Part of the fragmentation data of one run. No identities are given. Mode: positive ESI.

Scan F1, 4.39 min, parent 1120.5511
[223.1066,8] [251.1035,15] [287.1375,7] [380.1474,33] [381.1476,8] [398.1678,33] [469.2431,7] [493.2314,11] [497.2365,27] [610.3205,9] [611.3038,8] [628.3300,100] [629.3327,32] [630.3394,7] [741.4151,13] [890.3878,14] [989.4551,14] [1120.5493,23]

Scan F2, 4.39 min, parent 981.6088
[86.0903,7] [120.0778,5] [199.1818,5] [226.1203,7] [229.1543,5] [380.1422,5] [397.2004,5] [964.5795,6] [981.6068,100]

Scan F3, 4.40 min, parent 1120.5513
[223.1071,12] [251.1017,19] [287.1346,9] [370.1748,10] [380.1471,41] [381.1474,11] [398.1676,42] [469.2398,10] [493.2292,13] [497.2358,37] [610.3203,13] [611.3104,11] [628.3302,100] [629.3343,34] [741.4154,13] [890.3915,10] [989.4576,13] [1120.5502,20]

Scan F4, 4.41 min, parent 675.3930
[86.0922,15] [102.0507,20] [161.0903,11] [171.0749,53] [189.0852,26] [199.1779,8] [215.1369,12] [231.0979,8] [243.1345,10] [245.1868,10] [300.1192,100] [301.1241,15] [318.1295,78] [319.1339,12] [403.2181,13] [413.2027,10] [431.2142,29] [432.2198,8]

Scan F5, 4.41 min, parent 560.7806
[70.0599,10] [72.0753,12] [84.0400,9] [86.0912,15] [132.0989,13] [136.0733,21] [185.0889,11] [213.0869,22] [223.1068,100] [224.1094,18] [242.1481,9] [251.1028,47] [269.1236,10] [270.1082,16] [287.1363,29] [370.1715,11] [380.1461,31] [398.1678,24]

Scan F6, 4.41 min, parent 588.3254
[86.0919,41] [120.0770,100] [121.0813,8] [186.1243,9] [199.1795,6] [203.1015,6] [215.1380,8] [226.0816,6] [231.0964,11] [233.1646,56] [234.1679,9] [244.0923,20] [253.1621,6] [261.1599,19] [343.1633,7] [460.2498,10] [573.3350,15] [574.3399,6]

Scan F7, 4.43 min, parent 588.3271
[86.0918,37] [102.0502,6] [120.0778,55] [121.0801,7] [140.0650,5] [199.1795,21] [203.1019,53] [215.1379,7] [227.1753,7] [231.0971,100] [232.1005,13] [233.1653,26] [244.0914,8] [245.1862,8] [261.1595,7] [344.1825,30] [460.2497,6] [573.3316,9]

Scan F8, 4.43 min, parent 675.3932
[86.0913,19] [102.0517,21] [120.0787,16] [136.0734,14] [143.0779,9] [161.0949,15] [171.0738,44] [189.0854,17] [215.1400,15] [227.1751,14] [229.1559,10] [231.0982,10] [243.1350,16] [300.1193,100] [301.1244,14] [318.1316,69] [403.2204,10] [431.2143,34]

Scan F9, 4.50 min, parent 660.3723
[70.0611,21] [84.0399,11] [86.0916,27] [101.0669,78] [120.0769,15] [143.1147,50] [171.1107,48] [173.1279,8] [215.1376,100] [216.1405,12] [219.1474,8] [231.1091,11] [248.1385,10] [271.1758,9] [299.1721,88] [300.1725,13] [362.2017,13] [446.2334,9]

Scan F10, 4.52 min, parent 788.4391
[86.0914,13] [102.0512,6] [145.0948,12] [173.0907,46] [201.0870,6] [215.1364,11] [227.1740,5] [243.1327,25] [284.1254,6] [302.1362,100] [303.1394,16] [356.2209,8] [387.2256,18] [397.2104,5] [415.2185,41] [416.2183,6] [500.3096,6] [528.3027,15]

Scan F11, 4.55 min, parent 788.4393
[86.0917,21] [102.0517,10] [129.0991,6] [145.0945,13] [173.0913,46] [197.1287,7] [201.0882,7] [215.1394,12] [243.1334,19] [284.1226,6] [302.1359,100] [303.1352,18] [387.2260,16] [415.2178,39] [416.2258,7] [500.3103,6] [528.3013,14] [657.3384,7]

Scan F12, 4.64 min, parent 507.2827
[86.0918,52] [120.0766,9] [156.1004,4] [166.0858,9] [183.1140,4] [201.1216,100] [202.1246,9] [229.1172,24] [279.1717,8]

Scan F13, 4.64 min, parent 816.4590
[86.0918,24] [159.0883,25] [272.1744,100] [273.1802,25] [287.1717,29] [297.1580,20] [300.1715,29] [315.1696,29] [400.2551,25] [410.2383,22] [414.2190,25] [428.2488,21] [473.2546,25] [483.2367,25] [501.2458,37] [596.3198,21] [614.3251,24] [816.4643,30]

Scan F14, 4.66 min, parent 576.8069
[72.0759,7] [84.0753,7] [86.0914,13] [120.0774,100] [121.0813,15] [129.0999,9] [159.0895,11] [219.1485,45] [220.1501,6] [230.0766,16] [247.1429,9] [271.1744,7] [288.2043,5] [329.1491,6] [343.1609,8] [417.2449,5] [451.2316,5] [564.3165,15]

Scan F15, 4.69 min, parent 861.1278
[70.0594,44] [86.0923,60] [101.0668,9] [112.0841,13] [115.0827,8] [120.0772,62] [121.0816,8] [130.0627,33] [132.0794,10] [136.0721,73] [141.1001,16] [159.0896,100] [160.0930,10] [170.0560,8] [191.1186,16] [308.1370,9] [849.6188,8] [861.1275,67]

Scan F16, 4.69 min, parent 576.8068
[84.0756,20] [86.0911,18] [112.0817,10] [120.0771,100] [121.0819,19] [129.0987,15] [159.0900,25] [217.1327,11] [219.1470,37] [230.0752,15] [247.1417,11] [265.1529,8] [271.1768,9] [288.2034,10] [304.1633,8] [451.2351,8] [564.3127,17] [565.3186,10]

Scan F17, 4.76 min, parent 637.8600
[86.0914,13] [110.0664,13] [120.0780,100] [219.1480,72] [220.1523,13] [233.1583,11] [243.1322,23] [244.0928,15] [247.1431,54] [248.1484,13] [261.1577,10] [325.1525,12] [357.1788,19] [390.2020,11] [443.2267,18] [460.2527,13] [573.3394,17] [574.3395,11]

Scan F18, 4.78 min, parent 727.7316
[86.0915,31] [101.0653,12] [120.0781,32] [129.1006,9] [136.0737,14] [173.0564,9] [187.1423,100] [188.1469,15] [215.1394,15] [230.0760,23] [262.1213,7] [265.1179,7] [293.1150,10] [330.1685,9] [349.1510,12] [377.1443,17] [389.2218,9] [436.7757,7]

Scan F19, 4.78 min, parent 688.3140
[84.0391,16] [86.0911,13] [104.0483,21] [120.0771,10] [130.0648,12] [159.0896,100] [170.0568,10] [212.1021,18] [240.0985,34] [241.1015,8] [290.1313,20] [301.1544,47] [302.1547,8] [318.1270,16] [318.1829,14] [371.1371,16] [529.2215,8] [557.2241,15]

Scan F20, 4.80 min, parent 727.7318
[86.0921,36] [120.0771,45] [129.1008,13] [136.0724,22] [142.1197,7] [171.1119,7] [173.0535,7] [187.1426,100] [188.1449,12] [215.1378,13] [230.0750,24] [233.1292,10] [262.1216,7] [293.1136,10] [349.1526,16] [377.1469,22] [389.2211,9] [484.3264,8]

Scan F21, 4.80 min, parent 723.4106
[86.0914,57] [120.0779,27] [136.0732,19] [169.0950,9] [187.1423,100] [203.0654,10] [212.1015,18] [215.1385,23] [229.1528,10] [230.0773,22] [233.1286,9] [316.1510,25] [349.1507,19] [377.1438,21] [490.2348,7] [523.3276,9] [604.3823,8] [622.3939,11]

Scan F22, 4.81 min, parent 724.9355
[86.0919,47] [101.0683,9] [120.0769,28] [129.1006,13] [136.0742,8] [187.1430,100] [188.1484,13] [203.0661,15] [215.1376,14] [229.1561,15] [230.0777,19] [293.1154,10] [316.1485,23] [349.1531,14] [377.1457,17] [425.7693,13] [426.2747,10] [523.3223,17]

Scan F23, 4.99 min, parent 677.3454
[72.0753,12] [115.0468,17] [120.0778,100] [157.0582,16] [174.0866,39] [175.1173,14] [184.0711,19] [202.0808,45] [207.1140,19] [230.0770,20] [271.1750,17] [288.2014,12] [331.1406,29] [332.1272,13] [343.1636,13] [349.1523,48] [564.3176,34] [565.3186,12]

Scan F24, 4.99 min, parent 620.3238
[72.0755,12] [87.0512,11] [120.0777,42] [207.1111,100] [208.1139,11] [235.1068,36] [288.2088,7] [329.1433,12] [373.9685,7] [413.9799,8] [415.9734,10] [455.9892,13] [475.9933,17] [477.9916,21] [540.0083,29] [558.0153,19] [564.3155,18] [565.3303,11]

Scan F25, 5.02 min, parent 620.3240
[86.0903,18] [110.0665,18] [120.0774,58] [129.0986,22] [207.1120,87] [235.1018,23] [240.1314,17] [271.1775,16] [331.9508,17] [353.9554,17] [365.2007,17] [393.9720,44] [451.2366,21] [475.9932,36] [477.9934,50] [540.0087,100] [541.0048,21] [558.0185,49]

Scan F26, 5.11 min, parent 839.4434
[70.0596,9] [86.0918,17] [120.0777,78] [165.1020,43] [242.0785,13] [259.1100,24] [259.1441,9] [261.1605,17] [276.1339,100] [277.1333,16] [279.1701,11] [370.1745,12] [389.2175,34] [390.2218,11] [498.2734,11] [595.2899,15] [613.2961,10] [726.3685,12]

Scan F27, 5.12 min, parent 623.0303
[120.0787,15] [197.0749,16] [209.0826,11] [235.1108,18] [247.9344,11] [290.9228,20] [295.1454,18] [331.9522,22] [393.9677,27] [413.9794,17] [455.9901,22] [457.9790,14] [475.9969,20] [477.9889,52] [540.0082,100] [541.0092,15] [558.0218,42] [623.0318,95]

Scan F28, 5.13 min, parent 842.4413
[86.0915,16] [120.0780,74] [121.0820,9] [129.0997,6] [165.1014,33] [166.0849,6] [214.1561,9] [233.1676,7] [248.1404,9] [259.1086,16] [261.1598,7] [276.1339,100] [277.1389,15] [279.1709,7] [370.1726,12] [389.2182,18] [613.2916,9] [726.3751,7]

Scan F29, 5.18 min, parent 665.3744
[86.0919,65] [120.0750,8] [128.1031,8] [129.0964,7] [130.0840,15] [136.0728,38] [141.1005,10] [147.1093,19] [169.0941,26] [173.1276,100] [174.1306,9] [201.1221,34] [249.1604,7] [260.1985,21] [261.1234,10] [332.1589,10] [428.2881,24] [429.2915,12]

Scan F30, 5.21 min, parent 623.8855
[185.1630,5] [247.1129,6] [393.9759,5] [477.9893,5] [540.0087,16] [622.0293,100]

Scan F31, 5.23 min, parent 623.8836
[393.9705,5] [477.9869,5] [540.0105,12] [558.0167,5] [622.0291,100]

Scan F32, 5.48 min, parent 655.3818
[86.0907,21] [104.0500,24] [167.0794,12] [185.0913,12] [200.1377,16] [212.1027,59] [213.1051,15] [228.1351,14] [246.0914,100] [280.1642,27] [325.1869,31] [341.2205,10] [345.1623,11] [359.1759,60] [360.1778,16] [442.2710,28] [444.2622,12] [472.2573,17]

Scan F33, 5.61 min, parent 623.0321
[125.9902,15] [413.9688,17] [415.9741,12] [475.9939,32] [477.9893,35] [540.0037,100] [558.0150,42] [623.0339,57]

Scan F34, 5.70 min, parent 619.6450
[86.0897,14] [120.0770,23] [123.0367,16] [129.1025,20] [221.1260,13] [260.1066,14] [279.1172,14] [291.9424,13] [413.9851,14] [415.9759,14] [455.9937,16] [475.9955,20] [477.9952,16] [540.0054,100] [541.0059,13] [558.0181,35]

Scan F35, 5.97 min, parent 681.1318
[72.0758,6] [84.0750,12] [86.0916,100] [120.0784,25] [129.1000,32] [136.0733,33] [143.1134,7] [145.0552,12] [219.1472,7] [242.1871,8] [258.1468,36] [293.1128,8] [390.2040,7] [460.2587,13] [461.2525,8] [506.7921,7] [573.3360,16] [574.3436,8]

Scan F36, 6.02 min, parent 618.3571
[86.0917,100] [120.0797,34] [185.1659,15] [231.1759,22] [234.1176,17] [258.1118,46] [262.1168,21] [372.1699,15] [390.1703,26] [393.9735,19] [405.1754,37] [415.1604,29] [475.9949,26] [477.9913,31] [519.2192,30] [520.2208,18] [540.0085,46] [558.0161,31]

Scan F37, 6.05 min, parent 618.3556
[86.0904,66] [123.0392,59] [209.0771,27] [415.9642,27] [475.9976,62] [477.9893,55] [540.0062,100] [541.0046,30] [558.0164,74]

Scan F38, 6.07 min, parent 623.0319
[120.0771,16] [123.0408,17] [181.0828,10] [196.0777,9] [249.1094,12] [271.0757,9] [331.9581,10] [351.9593,14] [393.9731,25] [415.9695,14] [455.9808,16] [475.9931,31] [477.9940,42] [540.0074,100] [541.0114,14] [558.0160,40] [623.0328,61]

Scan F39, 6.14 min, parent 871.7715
[86.0919,42] [104.0475,20] [120.0777,22] [127.0841,38] [143.1158,38] [171.1089,12] [175.0884,51] [203.0840,49] [246.0906,12] [260.1068,100] [333.1263,14] [345.1926,32] [373.1906,21] [716.9004,20] [717.4058,15] [717.9034,12] [831.4376,13] [831.9394,14]

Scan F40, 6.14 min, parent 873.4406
[86.0912,25] [104.0504,29] [120.0762,17] [127.0827,34] [143.1143,48] [175.0898,53] [203.0833,54] [246.0881,14] [260.1071,100] [261.1079,15] [333.1216,14] [345.1962,37] [373.1891,29] [517.3108,15] [703.3758,17] [716.9008,21] [717.4072,15] [774.4125,17]

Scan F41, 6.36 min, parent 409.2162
[123.0411,5] [164.1035,16] [172.0372,100] [173.0419,10] [190.0471,30] [191.0516,8] [335.1405,18] [336.1372,7] [353.1499,27]

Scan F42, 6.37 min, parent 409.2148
[164.1064,10] [172.0379,100] [173.0396,7] [190.0499,40] [281.0927,4] [335.1391,14] [353.1533,21]

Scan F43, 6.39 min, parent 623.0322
[120.0805,14] [123.0374,15] [181.0849,16] [289.9458,17] [331.9534,19] [413.9815,17] [415.9822,12] [475.9954,23] [477.9904,30] [540.0060,77] [541.0162,18] [558.0172,35] [623.0303,100]

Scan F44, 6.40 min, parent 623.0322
[123.0384,52] [223.0912,19] [237.1104,20] [253.0735,20] [287.9431,25] [295.1158,24] [311.9555,22] [351.9571,21] [393.9710,38] [455.9874,25] [477.9918,52] [540.0054,100] [558.0133,47] [623.0331,93]

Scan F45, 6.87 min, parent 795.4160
[86.0907,12] [136.0702,12] [184.0737,6] [219.1114,13] [267.1178,7] [385.1854,8] [415.2166,7] [437.1958,100] [438.1993,26] [453.1686,5] [488.2615,8] [559.3006,8] [606.5582,5] [672.3856,6]

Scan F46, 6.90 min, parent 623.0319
[235.0990,13] [251.1234,16] [265.1117,14] [321.1656,14] [351.9634,17] [415.9751,13] [455.9803,16] [457.9950,17] [475.9986,18] [477.9868,44] [478.9866,16] [540.0096,77] [541.0132,12] [558.0222,25] [623.0330,100]

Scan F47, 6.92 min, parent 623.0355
[121.0563,26] [137.0540,29] [139.0689,25] [265.1034,20] [307.1564,23] [329.9660,24] [331.9556,20] [393.9694,45] [413.9846,32] [455.9898,37] [475.9839,28] [477.9857,50] [540.0040,96] [558.0167,33] [623.0316,100]

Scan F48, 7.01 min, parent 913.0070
[86.0915,58] [102.0534,12] [136.0731,41] [173.0910,11] [197.1267,19] [215.1395,32] [243.1335,100] [244.1395,13] [249.1580,38] [261.1425,11] [277.1559,23] [302.1396,15] [348.1921,37] [406.2009,17] [419.2320,30] [518.3024,16] [519.2943,11] [760.4253,21]

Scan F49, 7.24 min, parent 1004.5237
[84.0394,22] [101.0664,87] [120.0755,14] [136.0722,100] [187.1417,90] [188.1452,15] [215.1388,45] [232.1638,14] [242.1542,15] [267.1136,18] [283.1315,45] [284.1280,31] [343.1986,36] [414.1712,14] [419.1956,17] [447.1901,48] [448.1879,14] [560.2812,16]

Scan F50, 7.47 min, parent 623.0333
[86.0931,13] [123.0372,21] [237.1078,17] [269.9378,14] [289.9424,14] [323.1447,16] [393.9716,28] [413.9840,23] [476.0018,18] [477.9905,43] [540.0029,100] [541.0062,17] [558.0231,38] [623.0347,56]

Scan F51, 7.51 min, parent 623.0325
[123.0395,23] [137.0583,20] [181.0852,18] [193.0830,19] [209.0806,25] [221.1122,28] [291.9374,30] [323.1484,20] [377.2668,20] [393.9719,42] [413.9745,25] [455.9924,36] [475.9991,25] [477.9908,38] [540.0053,100] [541.0096,20] [558.0192,80] [623.0331,93]

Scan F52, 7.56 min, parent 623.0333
[123.0365,17] [181.0828,19] [237.1133,18] [295.1053,18] [393.9713,26] [415.9697,26] [455.9867,23] [475.9948,51] [477.9973,51] [540.0098,89] [541.0081,14] [558.0228,27] [623.0325,100]

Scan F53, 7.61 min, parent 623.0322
[123.0396,31] [171.0296,19] [295.1202,21] [323.1526,26] [393.9663,21] [475.9949,28] [477.9880,27] [540.0074,100] [558.0154,56] [623.0237,85]

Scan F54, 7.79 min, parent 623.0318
[123.0405,13] [137.0523,15] [151.0343,16] [193.0900,13] [267.1164,14] [283.0218,17] [337.1599,21] [393.9712,26] [413.9792,20] [415.9696,20] [455.9901,27] [475.9942,32] [477.9896,42] [478.9790,15] [540.0033,70] [558.0167,44] [623.0308,100]

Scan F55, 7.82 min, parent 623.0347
[137.0544,17] [165.0518,22] [193.0798,64] [251.1228,18] [253.1063,24] [267.1229,21] [300.1668,18] [307.1459,17] [311.1486,17] [393.9702,32] [415.9900,17] [455.9921,46] [475.9979,23] [477.9884,21] [540.0120,93] [558.0164,41] [623.0329,100]

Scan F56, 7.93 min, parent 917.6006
[104.1044,45] [137.0550,11] [195.0977,11] [223.0930,11] [255.1233,11] [266.2840,17] [284.2935,11] [339.2920,64] [340.2886,19] [438.3003,31] [462.3031,15] [480.3085,19] [482.2643,14] [482.3614,100] [483.3698,19] [677.9688,29] [789.9861,43] [790.9880,10]

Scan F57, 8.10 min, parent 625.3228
[123.0386,9] [137.0566,5] [209.0759,5] [251.1287,5] [295.1561,5] [369.1417,6] [413.9812,5] [475.9985,8] [477.9944,7] [540.0069,16] [541.0238,5] [558.0175,9] [622.0295,100] [623.0340,24]

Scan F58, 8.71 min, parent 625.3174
[85.0624,5] [123.0392,14] [137.0542,8] [181.0803,6] [221.1152,7] [289.9461,5] [329.1619,6] [339.1749,6] [353.1623,7] [475.9900,7] [477.9940,11] [540.0037,17] [558.0120,12] [622.0263,100] [623.0316,36]

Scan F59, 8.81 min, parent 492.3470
[95.0817,6] [98.9800,4] [121.0971,4] [155.0090,8] [320.3314,100] [321.3359,28] [338.3447,23] [339.3459,6]

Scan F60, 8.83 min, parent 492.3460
[98.9813,6] [107.0835,5] [155.0069,7] [320.3317,100] [321.3347,27] [338.3415,28] [339.3464,7] [474.3384,6] [492.3410,7]

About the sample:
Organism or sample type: Homo sapiens
MS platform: maXis
Clinical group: cystic fibrosis
Extract: ethyl acetate and methanol
Method: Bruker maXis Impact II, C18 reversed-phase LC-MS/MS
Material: sputum
Data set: Longitudinal CF Sputum Samples
